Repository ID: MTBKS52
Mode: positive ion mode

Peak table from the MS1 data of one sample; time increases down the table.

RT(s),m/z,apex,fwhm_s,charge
1124,139.966,3.2e1,8,-
1124,159.975,1.7e1,4,-
1124,163.943,1.1e1,5,-
1125,186.959,4.0e1,4,-
1125,156.977,1.0e1,5,-
1125,106.995,4.1e0,6,-
1125,182.956,1.0e1,3,-
1126,107.950,1.4e1,4,-
1126,131.986,5.1e0,5,-
1127,115.965,7.7e0,4,-
1128,453.794,1.0e1,8,-
1129,185.001,4.1e0,6,-
1130,107.954,1.4e1,7,-
1131,139.967,2.5e1,5,-
1131,139.018,6.1e0,4,-
1131,129.952,4.1e0,4,-
1132,135.944,2.4e1,7,-
1133,111.974,1.1e1,3,-
1133,143.965,3.4e1,5,-
1133,159.973,1.5e1,4,-
1133,111.970,7.1e0,3,-
1134,114.971,1.8e1,7,-
1134,100.935,1.2e1,15,-
1135,235.873,7.1e0,7,-
1136,420.795,6.1e0,5,-
1136,141.001,6.1e0,7,-
1136,105.934,5.1e0,5,-
1136,147.958,5.1e0,4,-
1137,408.787,1.3e1,8,-
1137,140.963,8.1e0,3,-
1137,111.031,4.1e0,4,-
1138,143.961,3.2e1,18,-
1138,107.951,2.1e1,4,-
1138,144.956,4.1e0,3,-
1139,258.890,2.0e1,6,-
1139,159.967,1.7e1,2,-
1139,102.096,1.0e1,3,-
1140,111.969,7.1e0,12,-
1140,111.041,3.0e0,5,-
1140,117.935,2.8e1,6,-
1140,193.928,6.1e0,4,-
1141,306.873,4.1e0,3,-
1141,146.933,1.9e1,6,-
1142,105.959,4.1e0,5,-
1143,125.970,3.0e0,5,-
1144,146.942,1.8e1,4,-
1144,115.975,5.1e0,4,-
1144,107.953,2.0e1,16,-
1145,118.942,3.0e1,6,-
1145,124.958,4.1e0,6,-
1146,117.939,3.0e1,4,-
1146,139.968,2.1e1,5,-
1146,142.963,2.3e1,3,-
1146,106.993,4.9e0,3,-
1147,102.092,8.1e0,6,-
1147,391.297,3.0e0,4,-
1148,130.965,3.4e1,5,-
1148,408.790,9.1e0,5,-
1150,135.947,2.9e1,18,-
1150,149.951,9.1e0,4,-
1151,112.963,8.4e0,3,-
1151,115.961,4.1e0,4,-
1151,119.947,4.1e0,5,-
1152,186.956,3.1e1,3,-
1152,100.935,8.1e0,5,-
1152,117.935,3.3e1,5,-
1152,217.865,4.3e0,5,-
1153,130.969,3.3e1,10,-
1153,146.937,1.5e1,6,-
1153,101.967,4.1e0,4,-
1153,276.898,6.1e0,3,-
1153,410.779,4.1e0,3,-
1155,112.952,4.3e0,7,-
1156,262.861,6.1e0,4,-
1156,201.017,3.0e0,5,-
1156,186.964,2.7e1,3,-
1156,258.888,2.0e1,10,-
1156,115.949,3.1e0,5,-
1157,135.951,2.7e1,3,-
1157,185.987,6.1e0,6,-
1158,143.959,2.8e1,7,-
1158,100.933,1.1e1,7,-
1158,102.011,4.1e0,5,-
1158,163.945,1.9e1,19,-
1159,144.943,4.1e0,8,-
1159,140.962,5.1e0,4,-
1161,159.968,8.1e0,5,-
1162,116.947,4.1e0,4,-
1162,111.966,3.0e0,5,-
1163,135.947,3.7e1,16,-
1163,138.973,4.1e0,5,-
1164,453.780,4.3e0,4,-
1165,149.958,6.1e0,2,-
1166,106.990,3.0e0,4,-
1166,156.963,7.1e0,3,-
1168,102.095,6.1e0,5,-
